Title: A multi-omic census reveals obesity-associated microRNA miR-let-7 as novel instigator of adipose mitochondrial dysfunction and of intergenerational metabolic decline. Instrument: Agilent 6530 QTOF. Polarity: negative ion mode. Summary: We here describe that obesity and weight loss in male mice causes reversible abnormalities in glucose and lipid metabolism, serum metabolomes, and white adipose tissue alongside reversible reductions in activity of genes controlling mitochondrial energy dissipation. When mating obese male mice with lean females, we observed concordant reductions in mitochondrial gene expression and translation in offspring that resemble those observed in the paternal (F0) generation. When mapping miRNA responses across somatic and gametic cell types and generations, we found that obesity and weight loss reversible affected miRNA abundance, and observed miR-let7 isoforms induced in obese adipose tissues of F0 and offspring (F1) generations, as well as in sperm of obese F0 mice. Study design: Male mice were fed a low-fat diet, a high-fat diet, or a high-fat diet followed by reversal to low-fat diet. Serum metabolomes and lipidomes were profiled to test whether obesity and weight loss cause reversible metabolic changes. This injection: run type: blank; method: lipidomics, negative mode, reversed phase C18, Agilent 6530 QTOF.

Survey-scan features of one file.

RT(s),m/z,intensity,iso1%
432,482.153,9.8e2,-
433,227.200,1.4e3,-
433,288.024,1.2e3,-
433,146.971,1.2e3,-
433,158.939,1.2e3,-
433,284.265,9.5e2,-
434,142.118,9.2e2,-
434,401.132,9.2e2,-
434,401.136,1.2e3,-
434,423.140,1.1e3,-
434,455.110,9.1e2,-
435,225.010,1.6e3,-
435,280.979,1.4e3,-
435,240.095,9.5e2,-
435,958.968,9.2e2,-
435,337.227,1.0e3,-
435,378.094,9.2e2,-
435,302.999,9.1e2,-
436,240.979,1.3e3,-
436,362.982,1.3e3,-
436,301.008,1.2e3,-
436,523.001,1.2e3,-
436,353.204,1.2e3,-
436,269.248,1.1e3,-
436,375.179,1.0e3,-
437,649.010,9.8e2,-
437,297.083,1.4e3,-
437,203.024,1.2e3,-
437,157.080,1.2e3,-
437,731.009,9.7e2,-
438,219.006,1.3e3,-
438,269.090,1.1e3,-
438,520.967,9.6e2,-
438,179.058,1.5e3,-
439,96.968,1.7e3,-
439,234.974,1.5e3,-
439,269.243,1.3e3,-
439,409.308,1.2e3,-
439,307.025,9.5e2,-
440,159.076,1.6e3,-
440,277.184,1.6e3,-
440,239.001,9.8e2,-
441,447.031,1.3e3,-
441,362.984,1.3e3,-
441,504.996,1.2e3,-
441,226.981,1.0e3,-
441,441.256,9.6e2,-
441,311.167,1.2e3,-
441,401.140,9.3e2,-
442,223.180,1.1e3,-
442,195.085,1.4e3,-
443,255.013,1.1e3,-
443,1036.999,9.6e2,-
443,181.072,1.1e3,-
444,397.229,1.1e3,-
444,269.245,1.1e3,-
444,430.157,1.1e3,-
444,833.007,1.1e3,-
444,138.020,1.4e3,-
444,401.132,9.9e2,-
445,158.938,1.4e3,-
445,181.070,1.3e3,-
445,311.166,1.1e3,-
445,737.593,1.2e3,-
445,301.006,1.1e3,-
446,98.940,1.2e3,-
446,485.009,1.2e3,-
446,157.084,1.1e3,-
446,662.998,9.2e2,-
447,241.216,1.0e3,-
447,602.976,9.7e2,-
447,303.000,9.2e2,-
447,337.233,1.4e3,-
447,423.136,1.3e3,-
448,220.998,1.7e3,-
448,159.077,1.6e3,-
448,362.981,1.4e3,-
448,179.058,1.2e3,-
448,438.969,9.5e2,-
448,171.097,1.3e3,-
448,128.004,1.0e3,-
448,478.989,9.6e2,-
449,253.034,1.3e3,-
449,744.990,9.4e2,-
449,730.611,9.2e2,-
449,808.626,1.2e3,72
449,489.278,1.1e3,-
449,295.226,1.0e3,-
450,240.979,1.2e3,-
450,485.003,1.1e3,-
450,171.100,1.6e3,-
450,482.150,1.5e3,-
450,277.186,1.2e3,-
450,605.002,1.0e3,-
450,782.609,1.0e3,61
451,341.112,1.6e3,-
451,288.018,1.3e3,-
451,269.240,1.0e3,-
451,365.029,9.9e2,-
451,698.630,9.5e2,-
451,269.088,1.5e3,-
451,397.223,9.2e2,-
451,700.599,9.1e2,60
452,778.616,1.6e3,-
452,669.621,1.5e3,-
452,337.227,1.1e3,-
452,160.057,9.8e2,-
452,241.218,9.5e2,-
452,216.937,9.4e2,-
452,441.252,9.1e2,-
453,806.992,9.1e2,-
453,202.987,1.1e3,-
453,157.085,1.0e3,-
454,121.032,1.7e3,-
454,226.979,1.2e3,-
454,1036.994,9.2e2,-
454,202.034,1.3e3,-
455,181.069,1.2e3,-
455,375.177,1.1e3,-
455,159.108,9.4e2,-
455,253.031,1.4e3,-
455,651.603,1.1e3,-
455,455.102,9.9e2,-
455,381.228,9.2e2,-
456,965.998,1.3e3,-
456,337.231,1.5e3,-
456,417.035,1.2e3,-
456,240.977,1.3e3,-
457,297.243,1.3e3,-
457,301.006,1.3e3,-
457,180.972,1.2e3,-
457,157.082,1.0e3,-
457,225.995,9.2e2,-
458,277.184,1.3e3,-
458,520.907,1.1e3,-
458,159.112,1.0e3,-
458,792.865,9.5e2,-
458,219.005,1.5e3,-
458,255.012,1.1e3,-
459,269.244,1.4e3,-
459,335.034,1.5e3,-
459,403.126,1.1e3,-
459,146.973,9.7e2,-
460,171.099,1.5e3,-
460,401.134,1.1e3,-
460,160.059,9.5e2,-
461,297.083,1.2e3,-
461,155.029,1.2e3,-
461,195.993,1.1e3,-
461,483.139,9.9e2,-
461,455.105,9.4e2,-
462,292.021,9.8e2,-
462,687.004,9.5e2,-
462,179.056,1.1e3,-
463,220.999,1.6e3,-
463,526.985,1.0e3,-
463,983.008,1.4e3,-
463,531.000,1.3e3,-
464,430.156,1.1e3,-
464,179.059,1.4e3,-
464,180.976,1.0e3,-
465,826.994,9.5e2,-
465,202.030,1.4e3,-
465,335.037,1.3e3,-
465,401.132,1.1e3,-
465,403.120,1.1e3,-
466,340.129,9.4e2,-
466,868.633,9.3e2,-
467,744.992,1.0e3,-
467,195.994,9.8e2,-
467,796.629,1.8e3,53
467,744.627,1.5e3,73
467,526.992,1.2e3,-
467,365.022,1.1e3,-
468,203.027,1.4e3,-
468,216.937,9.3e2,-
468,602.975,9.1e2,-
468,489.281,1.6e3,-
468,297.245,1.2e3,-
468,487.302,9.8e2,-
469,718.611,1.2e3,52
469,777.006,1.2e3,-
469,668.614,1.0e3,-
469,423.418,9.4e2,-
469,652.621,9.3e2,-
469,339.200,9.3e2,-
469,121.033,1.7e3,-
469,158.939,1.6e3,-
469,712.642,1.4e3,48
469,363.250,1.1e3,-
470,219.005,1.8e3,-
470,367.355,1.3e3,-
470,284.267,1.3e3,-
470,159.112,1.0e3,-
470,466.309,9.5e2,-
470,649.008,9.3e2,-
470,195.990,9.1e2,-
470,134.047,1.3e3,-
470,712.647,1.2e3,58
470,366.999,1.1e3,-
470,381.372,1.0e3,-
470,792.861,1.0e3,-
470,650.605,9.5e2,-
470,656.885,9.1e2,-
471,269.246,1.6e3,-
471,447.029,1.2e3,-
471,395.387,1.1e3,-
471,160.058,1.1e3,-
471,311.170,1.7e3,-
471,375.178,1.4e3,-
471,367.358,1.4e3,-
471,397.226,1.2e3,-
471,157.083,9.7e2,-
472,241.217,1.5e3,-
472,325.183,1.2e3,-
472,567.011,1.2e3,-
472,307.027,9.1e2,-
472,195.081,1.2e3,-
472,146.970,1.1e3,-
472,225.996,1.1e3,-
473,423.138,1.3e3,-
473,238.999,1.2e3,-
473,478.993,9.3e2,-
473,319.229,1.1e3,-
474,288.012,1.6e3,-
474,352.213,1.2e3,-
474,305.164,1.4e3,-
474,680.618,1.4e3,-
474,297.079,1.2e3,-
474,401.132,1.0e3,-
476,202.987,1.2e3,-
476,181.071,1.1e3,-
476,499.037,9.6e2,-
477,724.996,1.1e3,-
477,96.969,1.6e3,-
477,288.019,1.5e3,-
477,157.122,1.5e3,-
477,441.251,9.2e2,-
478,341.112,1.6e3,-
478,255.011,1.0e3,-
478,221.000,1.5e3,-
478,965.991,1.1e3,-
478,423.132,1.1e3,-
479,253.032,1.5e3,-
479,340.125,1.4e3,-
479,487.303,1.0e3,-
479,180.973,9.8e2,-
479,161.044,9.5e2,-
479,299.148,1.1e3,-
479,417.318,9.5e2,-
480,234.976,1.6e3,-
480,195.078,1.3e3,-
480,567.007,1.1e3,-
480,649.008,1.1e3,-
480,303.000,1.0e3,-
480,297.084,1.3e3,-
480,567.010,1.2e3,-
481,157.084,1.1e3,-
481,642.994,9.1e2,-
482,155.027,1.3e3,-
482,546.017,1.3e3,-
482,526.988,1.1e3,-
482,765.625,9.8e2,-
482,478.990,9.6e2,-
482,649.016,9.6e2,-
482,146.970,1.1e3,-
482,181.073,1.1e3,-
482,766.620,9.6e2,-
483,98.942,1.2e3,-
483,520.970,1.2e3,-
483,297.241,1.1e3,-
483,325.183,9.4e2,-
483,417.038,1.2e3,-
483,966.002,1.2e3,-
483,520.908,9.2e2,-
484,225.014,1.6e3,-
484,159.113,9.5e2,-
485,723.668,1.2e3,-
485,171.136,1.1e3,-
485,958.970,1.0e3,-
485,873.031,9.8e2,-
486,365.031,1.6e3,-
486,546.025,9.8e2,-
486,203.027,1.7e3,-
486,269.089,1.4e3,-
486,269.241,1.2e3,-
486,299.143,1.1e3,-
486,833.007,9.4e2,-
487,301.007,1.6e3,-
487,253.033,1.4e3,-
488,664.622,1.7e3,46
488,179.059,1.3e3,-
488,255.011,1.2e3,-
488,226.980,1.1e3,-
488,438.967,1.1e3,-
488,697.652,1.6e3,32
488,687.003,9.3e2,-
489,780.633,1.5e3,56
489,810.641,1.4e3,-
489,396.986,1.1e3,-
489,181.069,1.1e3,-
489,403.006,1.6e3,-
489,753.677,1.5e3,-
489,806.644,1.4e3,-
489,337.233,1.3e3,-
489,269.093,1.1e3,-
489,319.231,9.4e2,-
490,751.007,1.4e3,-
490,202.031,1.3e3,-
490,447.026,1.2e3,-
490,307.027,1.1e3,-
490,159.108,1.0e3,-
490,702.612,9.6e2,-
490,729.634,9.6e2,-
490,146.970,1.3e3,-
490,478.990,1.1e3,-
490,303.001,9.3e2,-
491,321.003,1.7e3,-
491,220.998,1.6e3,-
491,806.649,1.5e3,51
491,666.638,1.4e3,49
491,158.938,1.3e3,-
491,139.005,1.0e3,-
491,879.035,9.1e2,-
491,138.020,1.4e3,-
492,180.976,1.1e3,-
492,731.007,9.7e2,-
492,299.148,1.0e3,-
493,253.031,1.4e3,-
493,867.011,1.0e3,-
493,694.636,1.0e3,50
494,958.965,1.1e3,-
494,356.967,1.0e3,-
495,240.979,1.6e3,-
495,455.104,1.0e3,-
495,687.004,9.7e2,-
495,337.226,1.1e3,-
495,1036.999,1.0e3,-
495,255.012,9.2e2,-
496,181.071,1.1e3,-
496,297.243,1.0e3,-
496,390.001,9.5e2,-
496,602.980,9.3e2,-
496,192.959,1.1e3,-
497,353.205,1.7e3,-
497,335.033,1.3e3,-
497,159.111,9.8e2,-
497,744.987,9.2e2,-
497,444.984,1.6e3,-
497,958.976,1.0e3,-
497,142.116,1.0e3,-
497,325.187,9.8e2,-
498,159.077,1.7e3,-
498,663.005,9.9e2,-
498,383.014,9.5e2,-
498,367.354,9.2e2,-
498,321.000,1.6e3,-
498,138.023,1.1e3,-
498,198.974,9.1e2,-
499,353.203,1.5e3,-
499,180.974,1.3e3,-
499,239.002,1.1e3,-
500,171.100,1.5e3,-
500,634.037,1.0e3,-
500,241.215,1.2e3,-
501,277.184,1.7e3,-
501,403.119,1.1e3,-
501,284.990,9.9e2,-
501,274.963,9.3e2,-
501,365.031,1.2e3,-
501,375.179,1.2e3,-
501,850.673,1.1e3,81
502,447.034,1.2e3,-
502,499.029,9.5e2,-
502,297.084,1.3e3,-
502,160.060,1.3e3,-
503,234.974,1.3e3,-
503,226.980,1.2e3,-
503,867.007,1.1e3,-
503,958.967,1.1e3,-
503,825.662,1.0e3,-
503,129.054,9.2e2,-
504,335.036,1.2e3,-
504,234.978,1.2e3,-
504,352.215,1.0e3,-
504,383.173,9.5e2,-
504,356.966,9.6e2,-
504,744.996,9.5e2,-
505,227.202,1.1e3,-
505,159.110,1.1e3,-
505,773.660,9.2e2,-
505,824.657,1.6e3,-
505,158.938,1.5e3,-
505,746.641,1.2e3,-
505,423.140,1.1e3,-
505,182.990,1.0e3,-
506,602.976,1.2e3,-
506,202.039,1.3e3,-
506,401.137,1.0e3,-
507,695.005,1.6e3,-
